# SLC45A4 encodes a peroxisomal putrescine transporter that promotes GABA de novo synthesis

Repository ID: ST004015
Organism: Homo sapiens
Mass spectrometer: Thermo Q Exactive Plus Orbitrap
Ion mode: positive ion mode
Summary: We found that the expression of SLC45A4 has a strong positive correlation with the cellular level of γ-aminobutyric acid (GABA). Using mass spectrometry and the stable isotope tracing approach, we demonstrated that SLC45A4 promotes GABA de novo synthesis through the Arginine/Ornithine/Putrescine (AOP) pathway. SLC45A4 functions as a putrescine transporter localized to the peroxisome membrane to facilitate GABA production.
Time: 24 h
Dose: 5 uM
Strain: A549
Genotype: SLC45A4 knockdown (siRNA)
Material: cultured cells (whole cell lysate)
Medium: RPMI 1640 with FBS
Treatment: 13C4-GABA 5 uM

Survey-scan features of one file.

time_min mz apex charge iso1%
7.87 205.129 3.9e4 - -
7.87 177.105 2.7e5 - -
7.87 238.201 1.1e5 - -
7.87 81.045 8.4e4 - -
7.87 154.042 5.5e4 - -
7.87 215.157 3.4e4 - -
7.87 115.076 3.2e4 - -
7.88 236.092 1.8e5 - -
7.88 307.196 7.0e4 - -
7.88 346.146 4.3e4 - -
7.88 481.253 3.9e4 - -
7.88 85.042 3.4e4 - -
7.88 187.107 3.2e4 - -
7.88 367.125 2.0e5 - -
7.88 536.183 5.6e4 - -
7.88 220.047 3.1e4 - -
7.89 401.206 9.8e4 - -
7.89 191.060 6.1e4 - -
7.89 399.250 5.2e4 - -
7.89 152.128 3.3e4 - -
7.90 252.069 2.0e5 - -
7.90 152.107 9.4e4 - -
7.90 91.077 7.3e4 - -
7.90 154.645 5.3e4 - -
7.90 198.185 4.3e4 - -
7.91 211.148 8.0e4 - -
7.91 154.162 5.6e4 - -
7.92 365.104 4.8e4 - -
7.92 217.098 4.7e4 - -
7.92 316.227 3.1e4 - -
7.92 159.185 3.1e4 - -
7.92 251.063 4.1e4 - -
7.93 90.055 1.1e5 - -
7.93 288.289 1.0e5 - -
7.93 310.222 5.9e4 - -
7.94 366.068 4.7e4 - -
7.94 352.305 4.0e4 - -
7.94 384.207 3.8e4 - -
7.95 241.154 3.8e4 - -
7.95 342.238 3.1e4 - -
7.96 147.121 5.8e4 - -
7.96 360.051 3.5e4 - -
7.96 97.076 3.0e4 - -
7.96 124.076 4.8e4 - -
7.96 335.181 4.7e4 - -
7.96 157.049 3.9e4 - -
7.97 338.070 3.1e4 - -
7.97 190.992 1.1e5 - -
7.99 92.047 4.2e4 - -
7.99 192.048 3.6e4 - -
8.01 106.050 1.6e5 - -
8.02 283.043 3.1e4 - -
8.04 422.289 3.1e4 - -
8.05 301.098 3.3e4 - -
8.05 214.029 3.2e4 - -
8.06 323.080 4.8e4 - -
8.07 340.077 3.7e4 - -
8.12 89.076 7.9e4 - -
8.12 391.233 3.6e4 - -
8.12 324.102 3.4e4 - -
8.14 155.042 1.4e5 - -
8.15 154.021 6.9e4 - -
8.15 208.025 6.0e4 - -
8.15 230.007 5.1e4 - -
8.15 346.084 3.2e4 - -
8.15 107.967 7.7e4 - -
8.16 271.033 3.1e4 - -
8.19 177.024 1.6e5 - -
8.21 212.034 4.6e4 - -
8.22 312.009 3.4e4 - -
8.25 128.954 2.2e5 - -
8.26 162.907 5.3e4 - -
8.26 160.133 1.3e5 - -
8.26 144.927 3.7e4 - -
8.26 335.013 3.2e4 - -
8.28 253.010 7.6e4 - -
8.28 265.956 5.2e4 - -
8.28 237.033 3.3e4 - -
8.29 179.128 3.0e4 - -
8.30 324.274 3.4e4 - -
8.31 231.029 4.5e4 - -
8.32 261.109 8.1e4 - -
8.33 98.072 3.7e4 - -
8.34 280.091 4.7e4 - -
8.35 104.107 1.1e5 - -
8.37 215.051 3.4e4 - -
8.38 224.979 4.8e4 - -
8.39 186.995 4.0e4 - -
8.41 344.227 3.6e4 - -
8.43 247.004 1.7e5 - -
8.43 426.987 3.3e4 - -
8.43 302.973 6.5e4 - -
8.43 300.201 3.9e4 - -
8.47 237.978 3.5e4 - -
8.47 322.006 3.8e4 - -
8.48 263.985 3.6e4 - -
8.49 142.035 1.1e5 - -
8.49 322.990 8.7e4 - -
8.49 279.919 4.4e4 - -
8.49 280.979 3.7e4 - -
8.49 213.970 3.1e4 - -
8.50 496.956 5.8e4 - -
8.50 240.003 3.9e4 - -
8.51 338.967 2.7e5 - -
8.51 297.991 2.1e5 - -
8.51 339.017 7.9e4 - -
8.51 280.953 4.0e4 - -
8.51 167.055 3.5e4 - -
8.51 282.932 3.5e4 - -
8.51 502.973 3.3e4 - -
8.51 420.970 1.2e5 - -
8.51 255.980 8.6e4 - -
8.51 239.019 7.4e4 - -
8.52 184.003 5.0e4 - -
8.52 206.027 1.6e5 - -
8.52 198.989 1.1e5 - -
8.52 379.993 8.2e4 - -
8.52 278.955 5.4e4 - -
8.52 480.979 3.8e4 - -
8.52 200.004 3.4e4 - -
8.52 240.999 3.2e4 - -
8.53 344.984 9.3e4 - -
8.53 364.016 6.3e4 - -
8.53 404.993 6.2e4 - -
8.53 323.040 4.1e4 - -
8.53 325.019 3.4e4 - -
8.53 296.957 3.2e4 - -
8.54 180.109 4.0e4 - -
8.54 282.013 3.9e4 - -
8.54 197.992 3.6e4 - -
8.55 131.082 3.2e4 - -
8.55 126.022 3.0e4 - -
8.56 391.233 4.2e4 - -
8.56 386.278 4.2e4 - -
8.58 216.063 9.3e4 - -
8.58 263.061 9.3e4 - -
8.60 279.038 1.1e5 - -
8.60 190.071 9.5e4 - -
8.61 189.087 1.2e5 - -
8.61 320.065 1.1e5 - -
8.61 203.052 7.7e4 - -
8.61 189.179 7.5e4 - -
8.61 361.041 6.8e4 - -
8.61 186.043 4.5e4 - -
8.62 285.076 2.3e5 1 9
8.62 269.098 1.8e5 1 16
8.62 209.090 1.7e5 - -
8.62 345.097 1.6e5 - -
8.62 339.059 7.6e4 - -
8.62 291.080 4.6e4 - -
8.62 443.065 3.0e4 - -
8.62 326.102 2.2e5 1 13
8.63 204.226 3.1e4 - -
8.63 367.079 1.5e5 - -
8.65 255.064 3.2e4 - -
8.65 251.069 1.4e5 - -
8.69 225.072 2.1e5 - -
8.69 297.007 5.6e4 - -
8.69 185.046 3.6e4 - -
8.70 227.069 3.5e4 - -
8.71 175.001 5.6e4 - -
8.72 296.005 1.9e5 - -
8.72 149.060 1.1e5 - -
8.72 281.029 7.4e4 - -
8.72 340.996 5.8e4 - -
8.72 296.055 4.7e4 - -
8.72 117.114 3.3e4 - -
8.73 315.049 6.5e4 - -
8.73 280.027 5.8e4 - -
8.73 274.023 3.9e4 - -
8.73 242.001 3.5e4 - -
8.73 220.019 1.6e5 - -
8.73 299.970 9.0e4 - -
8.73 202.056 7.5e4 - -
8.73 317.987 6.7e4 - -
8.74 255.028 1.2e5 - -
8.75 256.964 3.9e4 - -
8.75 233.077 3.9e4 - -
8.75 480.979 3.4e4 - -
8.75 159.016 3.0e4 - -
8.75 116.986 3.6e4 - -
8.77 383.038 4.4e4 - -
8.78 350.000 7.2e4 - -
8.78 407.004 4.1e4 - -
8.78 371.994 3.3e4 - -
8.79 252.032 1.3e5 - -
8.79 214.006 8.7e4 - -
8.79 157.170 7.2e4 - -
8.79 325.001 5.8e4 - -
8.79 274.014 5.7e4 - -
8.79 196.619 3.6e4 - -
8.79 385.022 3.3e4 - -
8.80 289.992 2.0e5 - -
8.80 287.054 1.7e5 1 14
8.80 268.060 1.0e5 - -
8.80 361.058 9.6e4 - -
8.80 365.978 6.9e4 - -
8.80 309.036 6.0e4 - -
8.80 249.015 5.2e4 - -
8.80 186.007 3.6e4 - -
